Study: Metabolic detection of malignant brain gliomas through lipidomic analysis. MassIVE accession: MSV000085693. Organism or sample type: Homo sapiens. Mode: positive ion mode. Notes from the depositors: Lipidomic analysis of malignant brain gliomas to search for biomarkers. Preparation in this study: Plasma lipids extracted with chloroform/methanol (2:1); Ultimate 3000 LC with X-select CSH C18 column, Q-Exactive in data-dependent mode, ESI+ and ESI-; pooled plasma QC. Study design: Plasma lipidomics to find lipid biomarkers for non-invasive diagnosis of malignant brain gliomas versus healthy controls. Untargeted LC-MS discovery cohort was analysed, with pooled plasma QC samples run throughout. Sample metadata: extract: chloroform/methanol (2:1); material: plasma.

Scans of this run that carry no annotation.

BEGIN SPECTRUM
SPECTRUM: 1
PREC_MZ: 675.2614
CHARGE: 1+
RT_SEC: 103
# m/z | RA
675.261 | 100
618.389 | 2
616.169 | 2
569.429 | 1
344.076 | 1
331.046 | 2
205.793 | 1
184.073 | 24
125.000 | 2
101.049 | 1
95.016 | 2
89.060 | 1
86.097 | 6
70.004 | 1
69.968 | 1
END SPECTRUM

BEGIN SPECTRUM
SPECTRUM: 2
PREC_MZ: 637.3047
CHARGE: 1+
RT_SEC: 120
# m/z | RA
637.306 | 100
582.246 | 15
581.243 | 85
526.184 | 8
525.181 | 46
472.667 | 2
469.119 | 22
413.057 | 2
393.086 | 30
338.028 | 3
337.024 | 64
295.110 | 3
239.047 | 11
227.047 | 3
184.074 | 65
175.016 | 3
169.077 | 3
163.016 | 2
151.016 | 3
147.117 | 35
141.071 | 2
125.000 | 7
104.107 | 4
91.055 | 4
86.097 | 13
83.050 | 33
59.061 | 3
57.071 | 27
END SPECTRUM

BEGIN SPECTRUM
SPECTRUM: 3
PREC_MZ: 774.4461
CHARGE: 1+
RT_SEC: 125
# m/z | RA
774.449 | 7
702.363 | 3
701.356 | 12
401.209 | 13
245.094 | 6
241.062 | 5
189.031 | 11
184.074 | 6
83.050 | 5
75.100 | 3
74.097 | 100
END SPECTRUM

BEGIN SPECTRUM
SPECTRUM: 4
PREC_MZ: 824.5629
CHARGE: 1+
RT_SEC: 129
# m/z | RA
824.565 | 11
185.078 | 4
184.073 | 100
125.000 | 7
104.108 | 4
86.097 | 15
60.082 | 2
END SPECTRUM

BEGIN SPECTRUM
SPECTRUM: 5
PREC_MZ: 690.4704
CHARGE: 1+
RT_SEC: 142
# m/z | RA
690.470 | 18
185.077 | 3
184.073 | 100
125.000 | 8
86.097 | 16
60.082 | 3
END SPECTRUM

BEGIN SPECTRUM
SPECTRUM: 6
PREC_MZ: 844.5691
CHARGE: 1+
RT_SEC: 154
# m/z | RA
844.567 | 22
785.490 | 4
662.503 | 7
661.501 | 34
185.077 | 7
184.074 | 100
125.000 | 9
104.107 | 3
89.060 | 5
86.097 | 29
60.082 | 2
END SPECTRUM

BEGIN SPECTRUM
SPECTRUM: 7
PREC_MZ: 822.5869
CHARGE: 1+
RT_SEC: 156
# m/z | RA
822.586 | 11
650.440 | 2
185.077 | 3
184.073 | 100
125.000 | 10
86.097 | 16
60.082 | 4
END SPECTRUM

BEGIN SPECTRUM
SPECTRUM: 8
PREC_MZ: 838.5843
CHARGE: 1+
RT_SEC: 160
# m/z | RA
838.580 | 10
802.542 | 2
185.077 | 2
184.074 | 100
125.000 | 9
86.097 | 16
60.082 | 3
END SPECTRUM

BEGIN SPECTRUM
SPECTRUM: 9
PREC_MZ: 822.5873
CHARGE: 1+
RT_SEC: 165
# m/z | RA
822.585 | 12
185.077 | 4
184.074 | 100
125.000 | 9
86.097 | 17
60.082 | 3
END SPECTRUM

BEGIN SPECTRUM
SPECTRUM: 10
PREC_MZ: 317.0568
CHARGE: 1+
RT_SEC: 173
# m/z | RA
317.056 | 100
299.046 | 1
290.065 | 3
289.061 | 42
271.051 | 3
261.068 | 1
243.056 | 4
232.059 | 1
231.056 | 38
213.045 | 1
90.977 | 3
END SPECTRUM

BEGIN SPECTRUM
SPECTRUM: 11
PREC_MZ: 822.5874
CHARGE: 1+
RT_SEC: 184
# m/z | RA
822.585 | 12
185.077 | 3
184.074 | 100
125.000 | 9
86.097 | 18
60.082 | 4
END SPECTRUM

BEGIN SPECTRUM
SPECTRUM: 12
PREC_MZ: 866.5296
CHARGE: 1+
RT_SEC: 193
# m/z | RA
866.532 | 7
848.521 | 4
185.077 | 5
184.074 | 100
125.000 | 10
104.108 | 2
86.097 | 16
60.082 | 4
END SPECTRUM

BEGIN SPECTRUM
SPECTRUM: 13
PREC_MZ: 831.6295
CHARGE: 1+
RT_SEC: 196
# m/z | RA
428.308 | 15
427.316 | 7
426.312 | 19
391.338 | 12
390.334 | 36
185.077 | 7
184.074 | 100
125.000 | 9
86.097 | 18
60.082 | 3
END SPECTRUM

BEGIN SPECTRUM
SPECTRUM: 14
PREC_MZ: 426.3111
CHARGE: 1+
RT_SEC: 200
# m/z | RA
426.311 | 38
391.338 | 19
390.334 | 100
376.318 | 6
END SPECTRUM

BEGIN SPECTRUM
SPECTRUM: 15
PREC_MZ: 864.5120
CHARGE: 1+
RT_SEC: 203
# m/z | RA
864.513 | 12
185.077 | 6
184.074 | 100
146.982 | 2
125.000 | 12
86.097 | 20
60.082 | 3
END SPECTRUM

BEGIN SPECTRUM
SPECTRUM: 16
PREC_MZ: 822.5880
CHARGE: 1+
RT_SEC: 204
# m/z | RA
822.583 | 10
804.568 | 3
185.077 | 4
184.073 | 100
125.000 | 9
86.097 | 17
60.082 | 3
END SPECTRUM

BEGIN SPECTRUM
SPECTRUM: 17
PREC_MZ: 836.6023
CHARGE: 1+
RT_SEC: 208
# m/z | RA
836.603 | 11
704.485 | 2
185.077 | 3
184.074 | 100
125.000 | 9
86.097 | 16
60.082 | 3
END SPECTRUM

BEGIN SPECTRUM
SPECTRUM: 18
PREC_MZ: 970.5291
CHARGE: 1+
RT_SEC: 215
# m/z | RA
970.530 | 22
185.077 | 5
184.074 | 100
125.000 | 13
86.097 | 21
71.074 | 2
END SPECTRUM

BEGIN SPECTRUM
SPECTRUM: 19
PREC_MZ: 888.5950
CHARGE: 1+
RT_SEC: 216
# m/z | RA
830.533 | 2
829.538 | 4
820.537 | 2
618.438 | 2
617.442 | 5
185.078 | 6
184.074 | 100
146.982 | 8
125.000 | 11
104.108 | 3
95.016 | 3
89.060 | 2
86.097 | 26
71.074 | 3
END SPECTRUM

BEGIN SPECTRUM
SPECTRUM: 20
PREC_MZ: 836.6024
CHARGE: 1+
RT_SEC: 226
# m/z | RA
836.604 | 12
650.438 | 2
185.077 | 2
184.074 | 100
125.000 | 9
86.097 | 19
60.082 | 3
END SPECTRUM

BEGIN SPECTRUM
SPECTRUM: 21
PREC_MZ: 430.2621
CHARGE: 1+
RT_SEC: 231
# m/z | RA
430.262 | 36
394.285 | 8
359.312 | 15
358.308 | 100
85.065 | 2
59.061 | 2
END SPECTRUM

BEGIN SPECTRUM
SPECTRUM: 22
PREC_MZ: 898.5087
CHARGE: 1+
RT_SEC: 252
# m/z | RA
898.505 | 18
840.555 | 10
839.431 | 5
650.438 | 2
644.494 | 4
643.491 | 20
611.464 | 3
185.077 | 4
184.074 | 100
146.982 | 7
125.000 | 8
86.097 | 22
71.074 | 2
END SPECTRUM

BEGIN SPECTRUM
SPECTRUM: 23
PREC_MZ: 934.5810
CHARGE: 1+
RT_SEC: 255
# m/z | RA
877.534 | 6
876.528 | 23
185.077 | 4
184.074 | 100
125.000 | 10
86.097 | 17
END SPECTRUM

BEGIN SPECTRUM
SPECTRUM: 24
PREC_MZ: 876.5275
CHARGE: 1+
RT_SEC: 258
# m/z | RA
876.529 | 17
185.077 | 4
184.074 | 100
125.000 | 11
86.097 | 20
END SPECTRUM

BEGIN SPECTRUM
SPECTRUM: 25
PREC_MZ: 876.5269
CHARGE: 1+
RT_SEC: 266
# m/z | RA
876.531 | 18
657.509 | 2
185.077 | 3
184.074 | 100
125.000 | 9
86.097 | 20
END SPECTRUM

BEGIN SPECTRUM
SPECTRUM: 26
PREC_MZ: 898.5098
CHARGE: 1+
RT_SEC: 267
# m/z | RA
898.508 | 96
862.534 | 4
841.557 | 2
840.571 | 7
840.410 | 4
839.434 | 22
803.461 | 4
768.488 | 2
767.484 | 6
715.441 | 2
679.468 | 9
644.495 | 26
643.491 | 100
629.475 | 4
611.465 | 4
515.373 | 2
185.078 | 4
184.073 | 98
146.982 | 30
125.000 | 10
109.101 | 3
95.086 | 4
93.070 | 3
86.097 | 58
81.070 | 4
71.086 | 3
71.074 | 7
67.055 | 3
END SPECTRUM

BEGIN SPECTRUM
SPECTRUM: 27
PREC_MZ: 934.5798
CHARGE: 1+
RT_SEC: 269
# m/z | RA
877.528 | 6
876.528 | 22
527.299 | 3
471.239 | 3
415.176 | 4
219.174 | 4
185.077 | 3
184.073 | 100
163.112 | 5
125.000 | 9
107.050 | 3
86.097 | 17
END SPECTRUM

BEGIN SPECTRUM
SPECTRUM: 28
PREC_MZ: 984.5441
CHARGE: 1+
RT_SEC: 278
# m/z | RA
984.547 | 16
185.077 | 5
184.074 | 100
125.000 | 12
86.097 | 19
71.074 | 2
END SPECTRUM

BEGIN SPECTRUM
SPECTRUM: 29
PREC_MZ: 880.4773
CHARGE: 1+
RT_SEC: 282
# m/z | RA
880.470 | 10
185.077 | 3
184.074 | 100
125.000 | 10
86.097 | 18
END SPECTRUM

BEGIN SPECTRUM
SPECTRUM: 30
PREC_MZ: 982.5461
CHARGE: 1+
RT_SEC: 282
# m/z | RA
982.550 | 22
511.325 | 3
510.330 | 2
185.077 | 3
184.074 | 100
125.000 | 12
86.097 | 21
END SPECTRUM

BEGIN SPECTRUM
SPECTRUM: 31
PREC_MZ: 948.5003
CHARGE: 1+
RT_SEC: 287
# m/z | RA
948.505 | 28
912.525 | 4
478.384 | 3
477.375 | 7
333.262 | 3
327.253 | 4
198.090 | 4
185.078 | 5
184.074 | 100
125.000 | 11
86.097 | 26
END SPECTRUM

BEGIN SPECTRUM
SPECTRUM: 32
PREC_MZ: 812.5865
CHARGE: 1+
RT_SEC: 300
# m/z | RA
781.557 | 3
780.554 | 12
185.077 | 3
184.074 | 100
125.000 | 10
86.097 | 19
60.082 | 3
END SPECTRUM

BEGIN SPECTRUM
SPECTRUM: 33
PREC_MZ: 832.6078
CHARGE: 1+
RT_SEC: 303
# m/z | RA
832.612 | 12
678.474 | 3
185.078 | 3
184.074 | 100
125.000 | 9
86.097 | 20
60.082 | 4
END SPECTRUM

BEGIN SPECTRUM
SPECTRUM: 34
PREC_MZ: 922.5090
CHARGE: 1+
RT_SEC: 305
# m/z | RA
922.510 | 7
886.522 | 3
885.530 | 2
854.499 | 2
848.549 | 2
185.077 | 7
184.074 | 100
125.000 | 10
86.097 | 18
END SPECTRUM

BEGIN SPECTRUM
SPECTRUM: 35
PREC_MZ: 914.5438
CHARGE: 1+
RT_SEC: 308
# m/z | RA
914.545 | 14
878.564 | 2
185.077 | 3
184.074 | 100
125.000 | 10
86.097 | 21
71.074 | 2
END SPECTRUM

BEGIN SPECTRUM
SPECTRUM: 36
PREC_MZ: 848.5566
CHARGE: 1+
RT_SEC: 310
# m/z | RA
848.558 | 11
185.077 | 5
184.074 | 100
125.000 | 8
86.097 | 17
60.082 | 3
END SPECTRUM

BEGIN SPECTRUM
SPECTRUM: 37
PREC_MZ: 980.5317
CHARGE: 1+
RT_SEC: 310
# m/z | RA
980.532 | 16
944.552 | 3
912.519 | 2
185.077 | 4
184.074 | 100
125.000 | 12
104.107 | 2
86.097 | 21
END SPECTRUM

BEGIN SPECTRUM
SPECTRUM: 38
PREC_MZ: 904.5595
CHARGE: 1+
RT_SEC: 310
# m/z | RA
904.565 | 15
185.077 | 4
184.074 | 100
125.000 | 12
86.097 | 19
END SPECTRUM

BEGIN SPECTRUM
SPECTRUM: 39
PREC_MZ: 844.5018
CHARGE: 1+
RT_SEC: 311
# m/z | RA
844.499 | 6
784.587 | 2
780.553 | 4
185.077 | 4
184.074 | 100
125.000 | 10
86.097 | 20
60.082 | 4
END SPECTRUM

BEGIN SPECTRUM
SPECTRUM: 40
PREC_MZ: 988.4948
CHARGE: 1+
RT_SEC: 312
# m/z | RA
988.497 | 20
185.077 | 6
184.074 | 100
125.000 | 13
98.984 | 2
86.097 | 19
END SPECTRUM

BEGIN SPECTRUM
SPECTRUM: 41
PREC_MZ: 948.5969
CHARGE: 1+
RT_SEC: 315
# m/z | RA
891.549 | 7
890.545 | 22
198.089 | 3
185.077 | 4
184.074 | 100
125.000 | 12
86.097 | 19
71.074 | 2
END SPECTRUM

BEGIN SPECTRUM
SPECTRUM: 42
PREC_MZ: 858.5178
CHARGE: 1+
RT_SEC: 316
# m/z | RA
858.516 | 14
822.549 | 2
800.581 | 6
198.089 | 3
185.077 | 3
184.074 | 100
125.000 | 10
86.097 | 21
60.082 | 3
END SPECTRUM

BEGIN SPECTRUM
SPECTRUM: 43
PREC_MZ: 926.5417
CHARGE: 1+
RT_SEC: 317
# m/z | RA
926.544 | 31
868.592 | 2
867.465 | 7
672.523 | 10
671.522 | 33
185.077 | 7
184.074 | 100
146.982 | 12
125.000 | 10
104.107 | 2
86.097 | 34
71.074 | 2
END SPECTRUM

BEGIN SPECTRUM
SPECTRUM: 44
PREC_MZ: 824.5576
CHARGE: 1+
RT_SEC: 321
# m/z | RA
788.579 | 5
757.557 | 4
756.554 | 11
641.511 | 3
185.077 | 3
184.073 | 100
146.982 | 2
125.000 | 9
86.097 | 18
60.082 | 3
END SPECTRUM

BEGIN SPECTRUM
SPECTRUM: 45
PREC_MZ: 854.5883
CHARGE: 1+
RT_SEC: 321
# m/z | RA
854.589 | 38
796.521 | 5
795.514 | 22
672.524 | 15
671.523 | 55
517.391 | 4
185.077 | 8
184.074 | 100
146.982 | 10
125.000 | 11
86.097 | 45
71.074 | 4
60.082 | 3
END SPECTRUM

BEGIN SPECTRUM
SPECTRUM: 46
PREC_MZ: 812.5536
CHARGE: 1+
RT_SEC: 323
# m/z | RA
812.557 | 12
780.554 | 2
185.077 | 2
184.074 | 100
125.000 | 9
86.097 | 18
60.082 | 3
END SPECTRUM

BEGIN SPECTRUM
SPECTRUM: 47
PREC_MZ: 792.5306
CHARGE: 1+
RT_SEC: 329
# m/z | RA
792.531 | 29
185.077 | 3
184.074 | 100
125.000 | 11
86.097 | 21
60.082 | 4
END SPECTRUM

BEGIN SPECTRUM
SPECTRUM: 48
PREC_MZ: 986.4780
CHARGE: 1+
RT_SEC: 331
# m/z | RA
986.481 | 20
185.078 | 6
184.074 | 100
125.000 | 15
104.107 | 2
86.097 | 23
71.074 | 2
END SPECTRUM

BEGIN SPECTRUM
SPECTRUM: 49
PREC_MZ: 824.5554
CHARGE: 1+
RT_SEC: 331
# m/z | RA
824.561 | 2
788.580 | 5
757.558 | 3
756.554 | 10
185.077 | 3
184.074 | 100
125.000 | 10
86.097 | 18
60.082 | 4
END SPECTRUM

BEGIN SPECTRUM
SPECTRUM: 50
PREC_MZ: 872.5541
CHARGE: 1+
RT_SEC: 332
# m/z | RA
872.555 | 12
185.077 | 5
184.074 | 100
125.000 | 11
86.097 | 19
END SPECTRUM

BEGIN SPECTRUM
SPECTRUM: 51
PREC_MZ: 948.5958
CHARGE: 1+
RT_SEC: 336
# m/z | RA
891.546 | 5
890.545 | 22
185.078 | 3
184.074 | 100
125.000 | 11
86.097 | 17
END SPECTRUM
